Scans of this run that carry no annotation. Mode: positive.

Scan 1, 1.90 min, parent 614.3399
451.216 22
473.263 34
492.346 6
510.353 65
532.333 100
554.320 11
575.309 8
595.324 5
595.372 4
595.416 8
614.336 63

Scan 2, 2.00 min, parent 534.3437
146.981 1
329.295 2
474.265 7
475.268 33
495.354 2
513.363 34
534.342 100

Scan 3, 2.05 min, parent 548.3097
119.085 16
133.065 4
149.023 79
263.127 6
489.235 12
492.279 9
531.273 39
548.308 100

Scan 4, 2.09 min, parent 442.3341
59.051 17
117.090 8
175.133 24
233.174 8
279.093 18
301.144 52
327.290 13
337.210 13
366.144 10
366.215 9
366.263 81
407.252 11
425.312 100
442.334 86

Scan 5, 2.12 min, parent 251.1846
59.051 49
117.092 6
121.030 14
149.023 71
149.058 9
152.061 4
175.133 13
177.055 13
205.085 5
205.123 9
233.037 3
233.116 10
251.186 100

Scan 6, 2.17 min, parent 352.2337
59.051 5
74.098 27
87.045 5
101.059 5
149.023 100
150.024 11
151.025 11
205.083 16
207.091 10
279.159 7
281.165 8
309.221 7
313.161 11
352.229 11

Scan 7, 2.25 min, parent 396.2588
101.060 13
217.139 7
273.168 9
301.140 100
302.145 13
308.262 10
326.271 10
337.212 15
343.119 7
343.172 9
367.267 64
384.294 13
384.335 38
396.260 24

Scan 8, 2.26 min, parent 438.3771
239.153 53
301.143 100
302.146 22
313.211 12
337.212 13
343.210 13
367.270 56
384.302 15
384.333 38
396.267 34
421.358 14
424.254 14
424.293 18
424.375 15

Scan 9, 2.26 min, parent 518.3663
159.065 100
239.146 12
301.143 32
326.269 7
367.268 22
381.302 70
384.297 8
396.262 17
413.266 5
424.367 10
438.391 7
441.320 18
454.307 43
518.370 29

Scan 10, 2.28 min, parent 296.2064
121.028 6
149.022 100
205.086 12
251.185 5
279.167 12

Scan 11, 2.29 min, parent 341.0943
149.023 100
165.071 5
205.086 24
209.075 6
251.192 8
279.155 7
279.170 26
292.981 9
296.203 5
317.117 25
335.124 80
335.180 5
335.257 11
341.092 39

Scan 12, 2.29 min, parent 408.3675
133.084 15
149.023 100
195.122 31
205.081 16
251.043 12
251.176 23
279.156 17
279.174 53
317.117 17
335.124 99
335.209 22
341.092 53
391.292 17
391.336 16

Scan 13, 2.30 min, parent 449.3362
59.063 53
149.023 22
195.119 24
236.174 16
279.155 32
317.120 17
327.289 18
335.126 69
341.093 20
408.290 19
408.366 16
425.316 69
442.340 100
449.334 16

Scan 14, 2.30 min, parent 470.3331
59.051 16
175.129 17
175.143 16
195.123 24
233.172 19
251.184 16
335.128 43
341.092 16
425.307 71
442.330 54
449.333 18
449.366 22
453.312 43
470.327 100

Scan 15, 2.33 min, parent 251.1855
59.051 9
121.025 4
149.023 100
179.108 13
235.168 41
251.188 7

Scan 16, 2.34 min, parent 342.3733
149.022 63
205.083 5
301.141 18
342.374 100

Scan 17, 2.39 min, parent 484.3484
101.060 18
195.121 44
327.080 26
342.099 11
359.203 100
359.378 38
377.319 23
394.242 12
394.281 19
394.308 22
394.342 11
394.366 20
467.322 34
484.345 91

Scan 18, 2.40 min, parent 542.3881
175.131 6
195.124 9
217.144 13
359.208 32
359.374 17
377.330 8
394.230 6
394.302 15
394.337 6
467.307 11
467.329 23
484.344 100
525.347 6
525.368 17

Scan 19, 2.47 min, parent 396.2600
101.061 29
173.116 16
203.128 15
217.144 13
231.158 20
307.212 12
351.238 53
365.220 19
365.245 13
368.261 57
379.238 12
382.244 61
382.278 100
396.260 97

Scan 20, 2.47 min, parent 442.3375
59.051 27
175.131 31
231.156 9
233.171 17
291.218 10
327.287 12
351.236 40
365.225 7
368.264 12
382.239 17
382.269 55
396.257 83
425.311 100
442.336 98

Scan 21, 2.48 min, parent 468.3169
133.085 10
175.132 19
233.170 8
283.173 33
327.289 10
351.237 16
368.259 8
382.234 10
382.283 25
396.255 45
407.257 10
425.309 100
442.336 84
468.315 44

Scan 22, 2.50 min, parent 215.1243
113.950 12
123.080 11
128.088 5
131.081 18
131.961 18
149.972 28
152.142 3
154.977 13
167.980 6
172.984 15
173.000 4
173.126 6
192.014 4
215.127 100

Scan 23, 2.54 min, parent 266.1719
57.038 5
59.051 8
97.066 7
115.073 11
135.090 5
149.023 100
150.034 7
179.108 8
218.108 9
231.154 23
235.168 44
249.168 7
249.175 6
266.172 13

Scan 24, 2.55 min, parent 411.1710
149.022 10
301.139 100
335.121 14
411.168 12

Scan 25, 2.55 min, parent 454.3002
149.024 8
301.141 100
335.127 13
411.177 22
454.296 15

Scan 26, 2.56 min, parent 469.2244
59.060 4
149.023 6
301.142 100
335.127 25
411.168 27
454.288 13
454.313 10

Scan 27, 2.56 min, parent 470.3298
59.053 7
59.063 5
87.045 6
113.062 5
149.021 5
175.131 8
301.141 100
335.124 18
411.169 32
411.276 5
453.289 5
453.321 15
454.303 28
470.332 46

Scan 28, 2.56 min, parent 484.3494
149.022 11
233.174 11
301.139 100
335.122 13
411.168 24
453.305 33
454.288 18
454.315 15
467.312 10
469.381 9
470.233 23
470.321 24
470.344 28
484.348 23

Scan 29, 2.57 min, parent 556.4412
133.084 15
159.065 100
301.143 65
381.300 79
411.167 34
441.318 30
453.300 32
454.298 27
467.328 16
469.324 24
470.327 50
484.346 55
518.355 24
518.386 21

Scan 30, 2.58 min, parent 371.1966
59.063 100
147.063 5
176.149 5
229.101 9
229.173 20
371.197 10

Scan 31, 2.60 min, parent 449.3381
59.063 18
149.023 100
167.035 14
279.160 8
371.196 5
391.285 29
449.339 9

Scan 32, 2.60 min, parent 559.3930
59.062 59
149.022 76
167.032 16
279.157 26
371.202 12
371.216 14
391.288 100
449.231 13
449.290 12
449.313 22
449.337 64
449.363 19
449.403 12
542.400 26

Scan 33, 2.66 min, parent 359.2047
174.992 3
233.034 6
250.997 4
255.156 3
282.282 4
301.139 4
310.232 12
313.199 7
327.009 7
327.078 40
327.182 16
327.252 6
342.098 14
359.204 100

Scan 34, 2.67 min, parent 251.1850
57.036 12
59.051 28
59.063 6
117.092 13
143.116 26
143.154 100
149.020 25
177.047 6
177.060 6
233.110 9

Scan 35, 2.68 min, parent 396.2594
101.060 25
175.133 17
279.099 10
307.218 26
309.225 14
324.234 13
337.209 13
354.240 13
366.262 43
366.331 11
367.272 100
384.285 21
384.330 61
396.259 57

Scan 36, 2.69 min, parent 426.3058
101.060 19
233.179 14
366.262 18
367.270 41
384.333 25
395.269 40
396.261 35
396.290 16
409.283 39
412.290 35
413.269 100
413.311 14
413.334 19
426.300 32

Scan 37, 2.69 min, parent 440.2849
87.044 32
347.273 23
367.267 69
384.296 26
384.338 32
395.256 54
396.218 21
396.266 44
409.279 78
412.281 47
413.269 87
413.290 22
426.308 100
440.289 80

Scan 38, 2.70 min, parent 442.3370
59.051 28
175.132 34
367.276 50
384.328 30
395.273 29
396.257 37
409.277 61
412.299 31
413.259 64
425.314 78
426.303 61
440.283 100
440.322 66
442.341 61

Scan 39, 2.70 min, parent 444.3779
59.062 68
175.130 47
367.264 48
395.268 33
396.253 30
412.285 36
413.262 47
425.315 96
426.303 65
440.285 79
440.328 47
442.300 32
442.340 100
444.374 46

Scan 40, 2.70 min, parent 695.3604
59.062 18
367.264 29
409.281 29
412.289 51
413.260 59
413.311 31
425.297 20
425.318 62
426.312 28
440.293 83
440.319 29
442.339 68
580.534 100
695.363 72

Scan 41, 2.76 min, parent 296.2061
149.022 100
205.085 15
273.167 22
279.166 20

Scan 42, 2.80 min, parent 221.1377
57.068 45
59.051 98
59.063 92
62.985 97
87.048 24
131.050 86
137.057 20
137.073 40
161.093 79
161.119 33
163.114 22
175.144 34
179.091 100
204.084 24

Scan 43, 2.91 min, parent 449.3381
59.063 76
449.336 100

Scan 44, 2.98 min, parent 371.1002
59.062 100
129.056 6
163.144 7
180.173 8
209.153 6
226.182 43
244.122 6
244.159 7
244.193 12
245.175 7
268.977 8
285.011 15
355.072 17
371.103 13

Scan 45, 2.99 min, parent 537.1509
223.065 6
226.178 14
244.184 7
268.991 5
285.009 20
297.098 5
299.056 11
303.023 10
355.074 39
371.098 38
371.159 16
371.199 100
371.248 9
371.311 19

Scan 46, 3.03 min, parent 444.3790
59.062 100
228.197 7
424.285 13
444.380 60

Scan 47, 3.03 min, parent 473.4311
88.112 18
228.197 5
424.288 12
444.283 4
444.380 100
473.432 10

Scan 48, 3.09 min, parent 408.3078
133.085 9
149.023 100
167.034 17
195.122 63
206.150 9
236.162 40
250.177 87
266.174 28
279.160 8
362.302 19
391.286 39
391.341 52
406.293 13
408.309 95

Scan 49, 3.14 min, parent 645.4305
301.141 100
327.220 14
345.231 6
367.281 12
443.269 18

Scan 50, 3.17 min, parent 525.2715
205.998 7
213.004 5
327.289 8
342.204 6
367.283 100
369.289 62
391.211 15
409.228 5
458.244 20
465.252 79
525.275 35

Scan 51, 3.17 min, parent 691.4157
213.002 4
301.142 38
367.281 41
369.289 18
391.205 7
391.222 6
409.223 6
413.266 100
458.250 6
465.250 65
525.272 24
525.331 5
525.382 4
691.419 22

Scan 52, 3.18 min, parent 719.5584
301.142 24
367.280 8
369.289 6
391.217 3
413.264 72
465.252 21
525.273 8
691.423 20
719.560 100

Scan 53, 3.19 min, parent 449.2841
59.063 100
104.993 5
315.226 6
367.282 98
389.265 27
449.285 26

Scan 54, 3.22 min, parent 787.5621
327.218 14
345.233 6
367.283 100
383.252 7
401.260 6
443.267 89
635.490 6
653.500 8
711.574 19
727.539 29
738.548 4
755.630 63
787.564 89

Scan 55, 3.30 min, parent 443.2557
413.266 100
421.329 8
426.312 10
443.256 21

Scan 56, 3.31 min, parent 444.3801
59.062 92
328.298 5
413.264 100
421.257 7
421.334 5
426.312 13
427.312 4
444.377 82

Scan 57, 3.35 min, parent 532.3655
59.063 8
167.991 11
463.397 16
478.323 4
478.386 100
480.262 26
480.324 8
480.394 28
480.427 16
497.395 8
532.364 52

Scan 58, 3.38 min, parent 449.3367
59.063 100
259.190 5
371.316 24
429.243 10
449.338 40

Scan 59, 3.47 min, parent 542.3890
171.027 7
227.086 4
301.140 4
413.266 100
479.381 7
497.383 11
514.358 9
514.414 26
542.394 36

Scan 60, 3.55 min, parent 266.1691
57.035 11
59.051 24
115.075 24
149.022 100
150.029 18
177.049 9
183.117 9
195.018 10
209.087 7
224.133 9
231.158 50
249.170 56
261.121 72
266.172 81

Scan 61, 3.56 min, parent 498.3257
87.045 5
175.134 5
203.125 6
231.161 8
249.174 5
255.156 4
261.121 4
266.168 12
301.135 4
313.195 7
342.099 15
359.205 100
359.369 51
498.331 71

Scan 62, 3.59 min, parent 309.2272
59.051 10
143.155 16
149.021 100
309.223 19

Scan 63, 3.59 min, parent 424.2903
101.060 22
133.084 15
133.090 9
149.020 100
175.138 13
204.993 8
209.082 18
239.147 40
309.133 28
309.152 9
309.194 10
309.226 42
341.231 8
424.287 80

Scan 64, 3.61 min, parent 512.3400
101.059 8
133.086 14
239.152 12
309.223 8
327.203 31
359.033 8
407.336 8
424.268 10
424.296 15
424.364 17
429.096 12
464.322 11
464.373 32
512.339 100

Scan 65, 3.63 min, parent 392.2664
149.023 100
150.026 50
167.033 16
168.037 8
279.158 4
280.162 8

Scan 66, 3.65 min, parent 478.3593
88.113 100
301.141 5
413.267 98

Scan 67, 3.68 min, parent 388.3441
129.054 21
147.064 20
241.179 11
259.189 18
371.229 4
371.315 61
381.206 5
381.297 100
388.342 6

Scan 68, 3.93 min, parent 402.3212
59.063 3
174.968 4
179.104 3
283.258 6
301.140 11
340.355 6
342.097 4
367.220 3
367.273 3
367.317 4
385.207 5
385.296 29
385.333 10
402.324 100

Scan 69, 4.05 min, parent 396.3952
59.063 100
101.060 19
159.065 6
217.142 8
351.238 14
379.235 21
396.396 47

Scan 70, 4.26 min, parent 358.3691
149.022 9
150.024 11
293.198 8
307.194 5
307.217 9
314.145 11
324.199 17
324.223 8
324.324 56
331.211 100
341.094 24
341.184 6
341.294 5
358.368 65

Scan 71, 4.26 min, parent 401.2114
88.113 5
251.048 7
274.967 4
301.138 38
307.210 5
324.325 13
331.210 35
341.094 12
358.374 28
380.278 13
383.252 5
383.282 7
383.331 100
401.211 12

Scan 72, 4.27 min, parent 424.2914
133.087 9
239.147 14
301.141 49
314.149 9
324.322 20
331.209 33
341.097 9
358.364 30
380.284 13
383.260 10
383.327 100
401.172 10
401.211 23
424.289 13

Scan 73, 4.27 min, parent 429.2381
59.063 9
239.151 19
301.136 29
301.158 13
324.328 20
331.206 39
358.371 23
380.335 9
383.333 100
401.215 47
407.306 8
424.265 10
424.288 20
429.241 42

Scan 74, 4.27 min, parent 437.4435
297.063 10
301.142 22
324.326 10
331.200 11
331.223 11
341.096 11
358.349 10
358.371 11
383.332 100
395.150 14
401.207 13
424.287 13
429.235 87
429.310 11

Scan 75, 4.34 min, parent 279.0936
121.028 8
149.023 100
205.086 17

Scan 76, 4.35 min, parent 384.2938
59.051 40
117.089 16
175.131 33
231.158 10
251.187 9
302.141 29
309.227 74
326.195 8
326.247 13
347.228 8
367.266 100
382.244 43
382.284 49
382.321 13

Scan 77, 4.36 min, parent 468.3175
133.085 7
203.132 5
283.173 8
301.141 8
309.224 13
367.270 30
382.256 5
384.291 6
384.338 14
395.269 24
412.290 30
413.269 100
454.262 8
454.303 28

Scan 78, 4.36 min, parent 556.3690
283.173 14
309.232 13
367.270 28
371.234 9
384.338 16
395.259 22
412.273 14
412.297 16
413.265 100
454.302 31
468.312 15
468.342 18
468.390 12
556.371 16

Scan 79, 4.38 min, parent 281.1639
149.023 56
150.026 82
151.027 100
206.089 5
207.090 13
281.165 12

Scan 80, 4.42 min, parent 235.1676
57.072 11
101.059 2
117.089 1
123.043 2
128.950 1
135.080 1
179.104 20
218.109 10
235.168 100

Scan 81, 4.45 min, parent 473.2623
59.063 17
171.140 7
235.169 13
279.091 15
366.130 8
366.259 100
366.301 7
413.250 7
413.267 13
447.407 20
464.267 8
464.331 11
464.375 77
464.435 8

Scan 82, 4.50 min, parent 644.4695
133.085 3
149.023 23
251.185 3
275.163 4
293.172 6
419.187 3
419.278 4
419.316 49
451.376 6
459.282 8
479.369 5
581.440 18
609.433 14
644.478 100

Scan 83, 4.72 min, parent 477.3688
59.062 43
149.023 2
301.136 2
442.323 2
460.295 5
477.370 100

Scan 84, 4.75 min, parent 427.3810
101.060 5
175.134 4
203.124 5
270.280 5
307.223 4
315.149 8
315.176 34
335.204 9
335.251 7
352.188 8
352.238 100
352.309 4
352.356 48
410.287 16

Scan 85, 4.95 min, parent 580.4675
59.062 9
191.106 7
208.132 5
252.122 12
301.140 98
302.145 100
522.418 78
539.307 6
539.353 4
539.447 25
580.472 53

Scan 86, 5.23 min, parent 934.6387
415.175 3
471.238 4
527.301 8
563.227 2
581.239 5
619.292 2
637.301 7
675.353 4
693.364 11
731.416 7
749.426 18
805.491 6
861.553 2
934.638 100

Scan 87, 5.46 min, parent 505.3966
59.062 8
463.378 18
498.333 12
503.282 9
503.371 100

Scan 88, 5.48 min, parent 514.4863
88.111 8
264.268 16
427.380 11
447.285 5
447.360 7
464.446 16
485.340 7
485.436 10
504.367 20
504.389 11
504.438 100
514.490 5

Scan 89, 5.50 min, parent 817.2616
59.062 16
223.062 3
285.009 4
299.061 10
355.069 24
359.029 11
371.101 23
429.087 12
445.120 11
503.107 8
519.139 3
741.198 9
776.233 66
817.259 100

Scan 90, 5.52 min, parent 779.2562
299.064 44
355.068 49
356.070 65
357.067 64
358.069 41
371.100 60
372.102 79
373.099 82
374.099 59
431.086 40
446.122 39
447.119 46
448.118 48
744.195 100

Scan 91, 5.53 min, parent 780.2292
355.073 10
356.072 10
357.067 19
358.068 9
371.102 12
372.102 12
373.099 23
374.100 11
431.088 9
447.120 11
448.119 9
744.199 13
745.197 12
780.226 100

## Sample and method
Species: Mus musculus
Method: QTOF positive mode
Material: lipid standards
Run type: standard
Study: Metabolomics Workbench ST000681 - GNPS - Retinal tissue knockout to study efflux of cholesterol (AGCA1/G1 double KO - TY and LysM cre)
